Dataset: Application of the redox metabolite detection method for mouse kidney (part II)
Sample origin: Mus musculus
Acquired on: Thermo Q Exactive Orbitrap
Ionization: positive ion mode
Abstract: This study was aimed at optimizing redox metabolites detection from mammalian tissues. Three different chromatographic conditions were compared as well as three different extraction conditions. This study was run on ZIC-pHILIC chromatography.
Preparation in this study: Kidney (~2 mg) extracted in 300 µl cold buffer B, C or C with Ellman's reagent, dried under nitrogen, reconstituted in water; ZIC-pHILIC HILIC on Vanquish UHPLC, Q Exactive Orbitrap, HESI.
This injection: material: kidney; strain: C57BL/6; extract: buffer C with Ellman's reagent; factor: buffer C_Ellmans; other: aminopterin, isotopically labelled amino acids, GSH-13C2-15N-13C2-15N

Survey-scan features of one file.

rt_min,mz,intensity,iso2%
9.93,164.092,7.7e4,-
9.96,292.114,7.7e5,-
9.96,345.035,7.6e5,-
9.96,184.141,6.5e5,-
9.96,210.196,4.3e5,-
9.96,611.103,2.4e5,-
9.96,416.054,2.1e5,-
9.96,500.243,2.0e5,-
9.96,364.073,1.7e5,-
9.96,184.094,1.6e5,-
9.96,321.165,1.5e5,-
9.96,381.187,1.5e5,-
9.96,735.572,1.2e5,-
9.96,384.036,1.2e5,-
9.98,321.093,6.0e5,-
9.98,190.047,4.6e5,-
9.98,356.087,3.8e5,-
9.98,388.998,2.7e5,-
9.98,184.181,2.6e5,-
9.98,468.017,2.6e5,-
9.98,314.096,1.7e5,-
9.98,164.074,1.4e5,-
9.98,145.061,1.3e5,-
9.98,329.182,1.3e5,-
9.98,272.980,1.2e5,-
9.98,169.122,7.8e4,-
10.01,367.016,4.1e5,-
10.01,328.125,3.6e5,-
10.01,218.079,3.2e5,-
10.01,622.034,2.6e5,-
10.01,253.008,2.4e5,-
10.01,450.006,2.4e5,-
10.01,598.000,2.4e5,-
10.01,399.235,2.0e5,-
10.01,216.985,2.0e5,-
10.01,315.130,1.7e5,-
10.01,293.097,1.4e5,-
10.01,172.116,1.4e5,-
10.01,504.180,1.2e5,-
10.01,149.117,1.1e5,-
10.04,450.019,6.6e5,-
10.04,275.052,5.3e5,-
10.04,310.113,5.0e5,-
10.04,360.150,4.1e5,-
10.04,250.998,3.0e5,-
10.04,294.028,2.8e5,-
10.04,477.081,2.8e5,-
10.04,302.063,2.4e5,-
10.04,336.140,2.4e5,-
10.04,482.198,2.2e5,-
10.04,497.057,2.0e5,-
10.04,249.144,1.8e5,-
10.04,302.182,1.5e5,-
10.04,243.109,1.4e5,-
10.04,390.079,1.2e5,-
10.04,358.136,9.7e4,-
10.08,246.156,6.5e5,-
10.08,339.070,3.9e5,-
10.08,164.055,2.4e5,-
10.08,216.098,2.4e5,-
10.08,238.092,2.3e5,-
10.08,483.151,2.2e5,-
10.08,284.053,2.1e5,-
10.08,307.150,1.7e5,-
10.08,519.039,1.3e5,-
10.08,457.169,1.2e5,-
10.08,246.145,1.1e5,-
10.08,472.001,8.5e4,-
10.08,771.264,8.3e4,-
10.08,272.124,7.6e4,-
10.08,610.184,7.0e4,-
10.11,337.079,7.6e5,-
10.11,249.063,6.9e5,-
10.11,212.043,5.8e5,-
10.11,559.095,4.9e5,-
10.11,202.107,4.7e5,-
10.11,281.149,4.5e5,-
10.11,210.061,3.5e5,-
10.11,345.142,3.4e5,-
10.11,97.029,2.0e5,-
10.11,625.116,1.7e5,-
10.11,237.108,1.4e5,-
10.11,422.036,1.3e5,-
10.11,350.156,1.2e5,-
10.11,342.070,1.2e5,-
10.11,293.134,1.1e5,-
10.11,373.173,9.5e4,-
10.11,260.124,9.4e4,-
10.11,308.127,9.2e4,-
10.11,208.191,7.7e4,-
10.11,172.170,7.6e4,-
10.15,337.041,6.3e5,-
10.15,348.213,4.9e5,-
10.15,322.066,4.2e5,-
10.15,288.155,4.0e5,-
10.15,347.025,3.8e5,-
10.15,188.055,3.3e5,-
10.15,138.055,2.8e5,-
10.15,516.426,2.3e5,-
10.15,277.116,2.1e5,-
10.15,112.050,2.1e5,-
10.15,405.009,2.0e5,-
10.15,142.050,1.8e5,-
10.15,286.176,1.4e5,-
10.15,314.074,1.4e5,-
10.15,213.016,1.3e5,-
10.15,168.065,1.3e5,-
10.15,342.214,1.2e5,-
10.15,206.079,1.2e5,-
10.15,388.182,1.1e5,-
10.15,273.156,1.1e5,-
10.15,207.159,9.9e4,-
10.15,259.092,9.7e4,-
10.15,735.572,9.4e4,-
10.15,320.053,9.4e4,-
10.15,242.079,9.2e4,-
10.15,103.956,7.7e4,-
10.15,319.161,7.6e4,-
10.19,245.061,8.1e5,-
10.19,298.052,5.8e5,-
10.19,320.109,5.7e5,-
10.19,511.097,5.4e5,-
10.19,298.101,4.8e5,-
10.19,652.053,2.5e5,-
10.19,420.164,2.3e5,-
10.19,227.064,2.2e5,-
10.19,615.155,2.0e5,-
10.19,304.107,1.5e5,-
10.19,205.072,1.3e5,-
10.19,407.269,9.4e4,-
10.19,196.133,9.0e4,-
10.19,538.163,7.7e4,-
10.19,646.041,6.5e4,-
10.22,357.123,5.7e5,-
10.22,333.202,1.8e5,-
10.22,324.059,1.2e5,-
10.22,263.160,7.9e4,-
10.22,275.087,7.4e4,-
10.22,274.176,6.9e4,-
10.26,353.112,7.8e5,-
10.26,126.103,7.3e5,-
10.26,450.158,4.3e5,-
10.26,282.118,4.0e5,-
10.26,97.991,3.8e5,-
10.26,165.087,3.7e5,-
10.26,256.094,3.5e5,-
10.26,428.177,3.5e5,-
10.26,280.092,2.8e5,-
10.26,255.008,2.8e5,-
10.26,248.124,2.6e5,-
10.26,357.081,2.5e5,-
10.26,260.053,2.3e5,-
10.26,284.197,2.3e5,-
10.26,300.166,2.0e5,-
10.26,116.071,2.0e5,-
10.26,305.145,1.9e5,-
10.26,336.087,1.7e5,-
10.26,276.155,1.7e5,-
10.26,217.191,1.6e5,-
10.26,233.027,1.6e5,-
10.26,352.081,1.5e5,-
10.26,330.202,1.5e5,-
10.26,271.129,1.5e5,-
10.26,234.077,1.4e5,-
10.26,332.156,1.4e5,-
10.26,385.147,1.3e5,-
10.26,236.998,1.2e5,-
10.26,144.138,1.2e5,-
10.26,139.018,1.2e5,-
10.26,806.570,1.0e5,-
10.26,303.112,9.9e4,-
10.26,320.145,9.3e4,-
10.26,332.193,9.3e4,-
10.26,248.160,9.2e4,-
10.26,278.087,9.1e4,-
10.26,322.077,9.1e4,-
10.26,157.080,9.0e4,-
10.26,150.112,8.8e4,-
10.26,174.998,8.6e4,-
10.26,320.034,8.5e4,-
10.26,113.060,8.1e4,-
10.26,213.160,8.0e4,-
10.26,206.066,7.7e4,-
10.26,200.184,7.6e4,-
10.26,244.058,7.4e4,-
10.26,255.134,7.0e4,-
10.26,120.089,6.5e4,-
10.30,231.097,7.2e5,-
10.30,175.083,6.1e5,-
10.30,484.111,4.9e5,-
10.30,303.166,4.1e5,-
10.30,365.105,2.7e5,-
10.30,277.046,1.6e5,-
10.30,180.087,1.6e5,-
10.30,371.229,1.5e5,-
10.30,267.134,1.5e5,-
10.30,295.150,1.3e5,-
10.30,375.224,1.3e5,-
10.30,146.165,1.1e5,-
10.30,156.987,1.0e5,-
10.30,301.150,1.0e5,-
10.30,170.012,9.1e4,-
10.30,302.098,8.3e4,-
10.30,367.121,8.1e4,-
10.30,72.081,6.7e4,-
10.33,318.129,3.0e5,-
10.33,451.240,3.0e5,-
10.33,527.159,2.7e5,-
10.33,337.088,1.9e5,-
10.33,213.048,1.8e5,-
10.33,464.124,1.6e5,-
10.33,376.172,1.4e5,-
10.33,277.150,1.3e5,-
10.33,151.096,9.9e4,-
10.33,286.095,9.8e4,-
10.33,231.011,7.8e4,-
10.33,399.251,7.8e4,-
10.33,532.121,7.1e4,-
10.33,141.051,6.2e4,-
10.33,232.043,5.9e4,-
10.33,159.149,5.8e4,-
10.33,326.171,5.8e4,-
10.37,300.192,8.1e5,-
10.37,233.149,7.7e5,-
10.37,206.113,2.6e5,-
10.37,393.018,2.6e5,-
10.37,290.084,2.5e5,-
10.37,719.084,2.4e5,-
10.37,332.145,2.0e5,-
10.37,358.209,1.6e5,-
10.37,324.192,1.3e5,-
10.37,241.048,1.2e5,-
10.37,449.014,1.1e5,-
10.37,138.049,1.1e5,-
10.37,439.143,1.0e5,-
10.37,274.103,9.5e4,-
10.37,239.149,8.3e4,-
10.37,522.203,8.1e4,-
10.37,169.122,6.9e4,-
10.37,255.024,6.9e4,-
10.37,360.362,5.9e4,-
10.40,697.102,5.2e5,-
10.40,337.160,3.6e5,-
10.40,275.171,2.5e5,-
10.40,263.013,2.5e5,-
10.40,287.135,2.1e5,-
10.40,387.010,1.7e5,-
10.40,271.140,1.1e5,-
10.40,317.145,8.6e4,-
10.40,568.185,7.4e4,-
10.40,369.213,7.2e4,-
10.40,234.096,6.5e4,-
10.44,309.165,2.9e5,-
10.44,352.114,1.9e5,-
10.44,233.042,1.9e5,-
10.44,427.032,1.8e5,-
10.44,298.176,1.7e5,-
10.44,257.124,1.5e5,-
10.44,437.203,1.5e5,-
10.44,388.124,7.5e4,-
10.44,100.076,7.0e4,-
10.44,117.091,6.5e4,-
10.48,349.135,7.0e5,-
10.48,512.056,5.1e5,-
10.48,321.129,4.8e5,-
10.48,394.112,3.9e5,-
10.48,631.093,3.0e5,-
10.48,262.151,2.7e5,-
10.48,390.064,2.6e5,-
10.48,292.114,2.0e5,-
10.48,185.990,1.8e5,-
10.48,319.186,1.4e5,-
10.48,157.134,1.4e5,-
10.48,748.299,1.2e5,-
10.48,176.164,1.1e5,-
10.48,427.219,1.1e5,-
10.48,398.156,8.9e4,-
10.48,436.342,8.3e4,-
10.48,302.171,8.2e4,-
10.48,204.134,7.9e4,-
10.48,160.060,7.6e4,-
10.48,374.062,7.5e4,-
10.48,213.160,6.7e4,-
10.48,245.124,6.4e4,-
10.48,321.166,6.4e4,-
10.48,304.114,6.1e4,-
10.48,298.096,6.0e4,-
10.51,246.108,6.8e5,-
10.51,232.140,5.9e5,-
10.51,250.055,5.0e5,-
10.51,278.098,4.6e5,-
10.51,221.077,4.3e5,-
10.51,220.004,4.3e5,-
10.51,283.967,2.4e5,-
10.51,362.156,2.2e5,-
10.51,248.087,2.2e5,-
10.51,272.089,1.9e5,-
10.51,343.012,1.8e5,-
10.51,667.123,1.7e5,-
10.51,353.207,1.6e5,-
10.51,444.961,1.5e5,-
10.51,414.161,1.5e5,-
10.51,230.042,1.5e5,-
10.51,293.044,1.4e5,-
10.51,544.458,1.4e5,-
10.51,236.076,1.2e5,-
10.51,322.124,1.2e5,-
10.51,179.982,1.1e5,-
10.51,253.008,1.0e5,-
10.51,424.986,9.9e4,-
10.51,760.585,9.8e4,-
10.51,569.056,9.6e4,-
10.51,142.032,9.4e4,-
10.51,463.148,8.1e4,-
10.51,516.947,7.7e4,-
10.51,160.120,7.3e4,-
10.51,209.077,6.8e4,-
10.51,136.105,6.7e4,-
10.51,207.061,5.8e4,-
10.51,295.113,5.6e4,-
10.55,446.047,6.0e5,-
10.55,261.155,5.6e5,-
10.55,300.038,5.2e5,-
10.55,286.176,4.9e5,-
10.55,271.105,4.5e5,-
10.55,350.072,4.0e5,-
10.55,368.082,3.1e5,-
10.55,332.061,2.4e5,-
10.55,422.979,2.3e5,-
10.55,284.121,2.2e5,-
10.55,120.966,2.1e5,-
10.55,325.160,2.1e5,-
10.55,565.084,2.1e5,-
10.55,372.046,1.6e5,-
10.55,509.102,1.4e5,-
10.55,413.140,1.3e5,-
10.55,293.098,1.3e5,-
10.55,213.016,1.2e5,-
10.55,311.164,1.2e5,-
10.55,504.172,1.1e5,-
10.55,128.034,1.1e5,-
10.55,500.969,1.0e5,-
10.55,217.082,9.0e4,-
10.55,532.188,8.7e4,-
10.55,136.931,8.5e4,-
10.55,441.058,8.4e4,-
10.55,214.180,8.0e4,-
10.55,290.171,8.0e4,-
10.55,252.159,7.6e4,-
10.55,120.089,7.6e4,-
10.55,468.029,7.2e4,-
10.55,245.113,7.1e4,-
10.55,375.927,7.1e4,-
10.55,143.023,6.7e4,-
10.55,253.103,6.7e4,-
10.55,192.138,6.7e4,-
10.55,422.224,6.5e4,-
10.55,263.136,5.7e4,-
10.58,176.962,2.8e5,-
10.58,545.987,2.4e5,-
10.58,299.970,2.2e5,-
10.58,379.936,1.6e5,-
10.58,502.945,1.5e5,-
10.58,402.056,1.4e5,-
10.58,280.066,1.4e5,-
10.58,465.078,1.3e5,-
10.58,274.122,1.3e5,-
10.58,177.958,1.2e5,-
10.58,142.020,1.1e5,-
10.58,234.144,1.1e5,-
10.58,347.229,1.0e5,-
10.58,446.178,8.7e4,-
10.58,524.927,8.0e4,-
10.58,209.154,7.7e4,-
10.58,258.061,6.2e4,-
10.58,275.934,5.9e4,-
10.62,179.991,8.0e4,-
10.62,200.032,7.0e4,-
10.66,384.150,3.3e5,-
10.66,263.124,2.8e5,-
10.66,347.072,2.7e5,-
10.66,243.026,2.5e5,-
10.66,455.094,2.2e5,-
10.66,401.918,2.0e5,-
10.66,212.032,1.9e5,-
10.66,305.109,1.3e5,-
10.66,457.927,1.2e5,-
10.66,170.021,1.2e5,-
10.66,203.007,1.2e5,-
10.66,473.904,1.2e5,-
10.66,209.059,1.1e5,-
10.66,145.050,7.8e4,-
10.66,159.149,7.1e4,-
10.69,335.074,5.1e5,-
10.69,336.057,3.7e5,-
10.69,434.142,2.8e5,-
10.69,263.052,2.6e5,-
10.69,430.862,1.6e5,-
10.69,283.019,1.5e5,-
10.69,414.884,1.4e5,-
